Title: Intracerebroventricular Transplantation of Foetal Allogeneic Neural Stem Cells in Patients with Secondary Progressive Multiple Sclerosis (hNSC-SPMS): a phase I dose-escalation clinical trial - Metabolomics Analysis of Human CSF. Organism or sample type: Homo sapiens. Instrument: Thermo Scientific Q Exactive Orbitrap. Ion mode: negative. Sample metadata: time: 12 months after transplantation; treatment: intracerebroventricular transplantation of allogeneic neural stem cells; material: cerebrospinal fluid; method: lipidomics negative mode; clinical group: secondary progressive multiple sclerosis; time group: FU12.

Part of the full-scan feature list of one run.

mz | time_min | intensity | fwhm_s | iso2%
253.1558 | 3.39 | 1.5e4 | 21 | -
425.0404 | 3.39 | 1.2e4 | 10 | -
199.1084 | 3.39 | 1.2e4 | 68 | -
182.1179 | 3.39 | 1.1e4 | 16 | -
238.1449 | 3.39 | 9.5e3 | 8 | -
346.9969 | 3.39 | 9.4e3 | 9 | -
669.1208 | 3.39 | 9.0e3 | 4 | -
184.1337 | 3.39 | 9.0e3 | 16 | -
141.0522 | 3.39 | 7.5e3 | 5 | -
299.0066 | 3.39 | 3.5e4 | 27 | -
284.9908 | 3.39 | 1.8e4 | 20 | -
646.1320 | 3.39 | 1.4e4 | 27 | -
279.0759 | 3.39 | 7.5e3 | 9 | -
189.9838 | 3.40 | 2.4e4 | 30 | -
267.1717 | 3.40 | 1.4e4 | 39 | -
272.1507 | 3.40 | 1.2e4 | 35 | -
198.1243 | 3.40 | 1.2e4 | 29 | -
182.0928 | 3.40 | 1.1e4 | 38 | -
524.1125 | 3.41 | 1.9e4 | 27 | -
174.9540 | 3.41 | 1.4e4 | 36 | -
164.9625 | 3.41 | 1.2e4 | 80 | -
127.0865 | 3.41 | 1.1e4 | 65 | -
218.9989 | 3.41 | 1.1e4 | 16 | -
386.9833 | 3.41 | 1.1e4 | 9 | -
212.1402 | 3.41 | 8.4e3 | 3 | -
343.0374 | 3.42 | 1.1e5 | 30 | -
367.3585 | 3.42 | 7.6e4 | 4 | -
519.3911 | 3.42 | 7.0e4 | 22 | -
360.0174 | 3.42 | 2.0e4 | 28 | -
160.0970 | 3.42 | 1.0e4 | 29 | -
364.9886 | 3.42 | 1.4e4 | 18 | -
200.1287 | 3.42 | 1.4e4 | 42 | -
200.1733 | 3.42 | 9.5e3 | 39 | -
818.5931 | 3.43 | 7.0e4 | 4 | -
237.0288 | 3.43 | 2.9e4 | 27 | -
379.0039 | 3.43 | 2.3e4 | 26 | -
330.9837 | 3.43 | 2.2e4 | 22 | -
187.0456 | 3.43 | 1.2e4 | 22 | -
167.0193 | 3.43 | 9.9e3 | 10 | -
512.3615 | 3.43 | 9.8e3 | 7 | -
323.2207 | 3.43 | 8.1e3 | 4 | -
238.9898 | 3.44 | 3.8e4 | 29 | -
205.9614 | 3.44 | 1.9e4 | 29 | -
804.5774 | 3.44 | 1.3e4 | 3 | -
579.3579 | 3.44 | 1.0e4 | 8 | -
247.0137 | 3.44 | 1.0e4 | 8 | -
208.9499 | 3.44 | 9.0e3 | 5 | -
326.1881 | 3.44 | 8.6e3 | 4 | -
168.0770 | 3.44 | 8.4e3 | 4 | -
278.1881 | 3.44 | 7.7e3 | 3 | -
520.3937 | 3.44 | 2.6e4 | 16 | -
360.9769 | 3.44 | 1.8e4 | 22 | -
663.5688 | 3.44 | 1.3e4 | 2 | -
844.6077 | 3.44 | 9.4e3 | 2 | -
311.0996 | 3.44 | 7.7e3 | 4 | -
474.3880 | 3.45 | 6.8e4 | 21 | -
174.0012 | 3.45 | 2.5e4 | 67 | -
191.9832 | 3.45 | 1.2e4 | 24 | -
361.9899 | 3.45 | 1.1e4 | 20 | -
187.0970 | 3.45 | 1.0e4 | 14 | -
152.9356 | 3.45 | 8.7e3 | 6 | -
593.3736 | 3.46 | 4.6e4 | 14 | -
381.3742 | 3.46 | 3.3e4 | 5 | -
286.2028 | 3.46 | 1.1e4 | 9 | -
142.0863 | 3.46 | 1.1e4 | 13 | -
147.0554 | 3.46 | 1.0e4 | 9 | -
132.0556 | 3.46 | 8.1e3 | 3 | -
509.3620 | 3.47 | 5.8e4 | 16 | -
511.3585 | 3.47 | 2.5e4 | 13 | -
139.0502 | 3.47 | 9.2e3 | 13 | -
491.0907 | 3.47 | 8.7e3 | 2 | -
374.9925 | 3.47 | 2.5e4 | 31 | -
238.9690 | 3.47 | 9.7e3 | 14 | -
233.1296 | 3.47 | 9.0e3 | 4 | -
534.4093 | 3.48 | 1.0e5 | 21 | -
171.0142 | 3.48 | 1.3e4 | 32 | -
475.3827 | 3.48 | 1.2e4 | 6 | -
279.0397 | 3.48 | 1.1e4 | 3 | -
205.9974 | 3.48 | 9.3e3 | 15 | -
184.1085 | 3.48 | 7.4e3 | 5 | -
510.3644 | 3.49 | 2.1e4 | 17 | -
208.0976 | 3.49 | 9.2e3 | 3 | -
236.9772 | 3.49 | 8.8e3 | 5 | -
536.3811 | 3.49 | 7.6e3 | 5 | -
185.0300 | 3.49 | 8.6e3 | 5 | -
177.0662 | 3.49 | 7.9e3 | 5 | -
190.8587 | 3.49 | 7.9e3 | 3 | -
438.8235 | 3.49 | 7.8e3 | 13 | -
243.1352 | 3.50 | 8.8e3 | 10 | -
208.9500 | 3.50 | 8.7e3 | 8 | -
594.3759 | 3.51 | 2.0e4 | 13 | -
395.3897 | 3.51 | 1.9e4 | 6 | -
346.0122 | 3.51 | 1.1e4 | 14 | -
211.9289 | 3.51 | 7.3e3 | 3 | -
425.2765 | 3.52 | 9.8e3 | 23 | -
238.1449 | 3.52 | 8.4e3 | 2 | -
597.1008 | 3.52 | 8.3e3 | 3 | -
747.1371 | 3.52 | 8.2e3 | 4 | -
317.0040 | 3.52 | 7.6e3 | 3 | -
222.6784 | 3.53 | 1.3e4 | 6 | -
210.0663 | 3.53 | 8.0e3 | 6 | -
596.1013 | 3.54 | 1.2e4 | 17 | -
189.1027 | 3.54 | 8.1e3 | 4 | -
547.4226 | 3.55 | 3.1e4 | 14 | -
334.9704 | 3.55 | 1.4e4 | 35 | -
185.0925 | 3.55 | 1.3e4 | 79 | -
270.2524 | 3.55 | 1.2e4 | 12 | -
171.0657 | 3.55 | 9.4e3 | 8 | -
567.2969 | 3.55 | 8.7e3 | 7 | -
241.1559 | 3.55 | 1.7e4 | 43 | -
146.0812 | 3.55 | 1.1e4 | 55 | -
194.1181 | 3.55 | 1.0e4 | 12 | -
148.0506 | 3.55 | 1.0e4 | 16 | -
321.0506 | 3.56 | 1.1e4 | 19 | -
173.0813 | 3.56 | 1.0e4 | 12 | -
347.9741 | 3.56 | 9.6e3 | 6 | -
284.0307 | 3.56 | 7.9e3 | 5 | -
190.8587 | 3.56 | 7.6e3 | 4 | -
351.2521 | 3.56 | 7.0e3 | 4 | -
647.1087 | 3.57 | 9.4e3 | 5 | -
185.0301 | 3.57 | 8.8e3 | 4 | -
683.5837 | 3.58 | 1.6e4 | 5 | -
212.9476 | 3.58 | 1.4e4 | 26 | -
548.4249 | 3.58 | 1.1e4 | 14 | -
425.0541 | 3.58 | 9.8e3 | 4 | -
282.2523 | 3.58 | 9.1e3 | 14 | -
218.0427 | 3.58 | 1.2e4 | 27 | -
302.1484 | 3.58 | 1.0e4 | 7 | -
187.1334 | 3.58 | 7.7e3 | 2 | -
233.1546 | 3.59 | 8.8e3 | 11 | -
229.1637 | 3.59 | 7.5e3 | 4 | -
253.1559 | 3.60 | 1.1e4 | 12 | -
139.0502 | 3.60 | 8.2e3 | 4 | -
285.2710 | 3.61 | 1.2e4 | 27 | -
199.0973 | 3.61 | 7.5e3 | 2 | -
192.0773 | 3.61 | 7.4e3 | 3 | -
432.1243 | 3.61 | 1.1e4 | 7 | -
279.0396 | 3.61 | 1.0e4 | 12 | -
327.1929 | 3.61 | 8.1e3 | 4 | -
214.1083 | 3.62 | 9.7e3 | 7 | -
519.2966 | 3.62 | 8.7e3 | 7 | -
479.2555 | 3.62 | 7.4e3 | 4 | -
182.1180 | 3.63 | 9.5e3 | 4 | -
618.4855 | 3.63 | 2.8e4 | 15 | -
779.5180 | 3.63 | 1.3e4 | 9 | -
195.0771 | 3.63 | 1.1e4 | 15 | -
265.1560 | 3.63 | 9.6e3 | 7 | -
605.4466 | 3.64 | 1.8e4 | 14 | -
286.2028 | 3.64 | 1.1e4 | 5 | -
448.0649 | 3.64 | 1.1e4 | 13 | -
167.0193 | 3.64 | 9.7e3 | 12 | -
245.1508 | 3.65 | 8.7e3 | 9 | -
261.0295 | 3.65 | 8.2e3 | 4 | -
239.1588 | 3.65 | 8.0e3 | 5 | -
177.0663 | 3.65 | 7.8e3 | 7 | -
145.0860 | 3.66 | 9.0e3 | 10 | -
196.1086 | 3.66 | 8.1e3 | 3 | -
617.4830 | 3.66 | 5.5e4 | 13 | -
223.1197 | 3.66 | 1.0e4 | 3 | -
225.1858 | 3.66 | 8.3e3 | 5 | -
655.5528 | 3.67 | 2.5e4 | 4 | -
177.9811 | 3.68 | 9.0e3 | 10 | -
238.1449 | 3.68 | 6.9e3 | 4 | -
143.0815 | 3.68 | 1.2e4 | 6 | -
168.9133 | 3.68 | 7.5e3 | 9 | -
779.5725 | 3.69 | 1.2e4 | 10 | -
783.5483 | 3.69 | 1.2e4 | 12 | -
187.1333 | 3.69 | 1.1e4 | 25 | -
203.0592 | 3.69 | 8.6e3 | 3 | -
275.0454 | 3.69 | 7.2e3 | 4 | -
706.5722 | 3.70 | 1.2e4 | 13 | -
757.5268 | 3.70 | 9.5e3 | 8 | -
189.1126 | 3.70 | 9.0e3 | 7 | -
554.3465 | 3.70 | 8.7e3 | 5 | -
175.0869 | 3.70 | 6.8e3 | 3 | -
519.1037 | 3.71 | 1.0e4 | 8 | -
306.2007 | 3.71 | 7.9e3 | 5 | -
213.1130 | 3.71 | 7.7e3 | 4 | -
701.5419 | 3.72 | 6.2e4 | 15 | 23
683.5839 | 3.72 | 2.5e4 | 4 | -
673.5639 | 3.72 | 1.3e4 | 14 | -
194.1181 | 3.72 | 8.6e3 | 10 | -
473.2188 | 3.72 | 7.7e3 | 3 | -
782.5470 | 3.72 | 1.3e4 | 14 | -
219.1136 | 3.72 | 9.3e3 | 5 | -
233.1546 | 3.72 | 8.0e3 | 7 | -
678.5534 | 3.73 | 6.4e4 | 14 | -
755.5276 | 3.73 | 1.4e4 | 16 | -
205.0978 | 3.73 | 6.6e3 | 4 | -
704.5986 | 3.74 | 3.0e4 | 14 | -
674.5681 | 3.74 | 9.5e3 | 9 | -
690.5816 | 3.74 | 9.4e3 | 3 | -
391.3062 | 3.74 | 8.1e3 | 8 | -
681.5512 | 3.74 | 7.3e3 | 4 | -
747.5463 | 3.75 | 1.6e4 | 16 | -
705.5722 | 3.75 | 3.4e4 | 15 | -
764.5353 | 3.75 | 1.0e4 | 6 | -
257.1759 | 3.75 | 6.6e3 | 3 | -
214.1891 | 3.76 | 9.1e3 | 6 | -
300.0444 | 3.76 | 8.2e3 | 4 | -
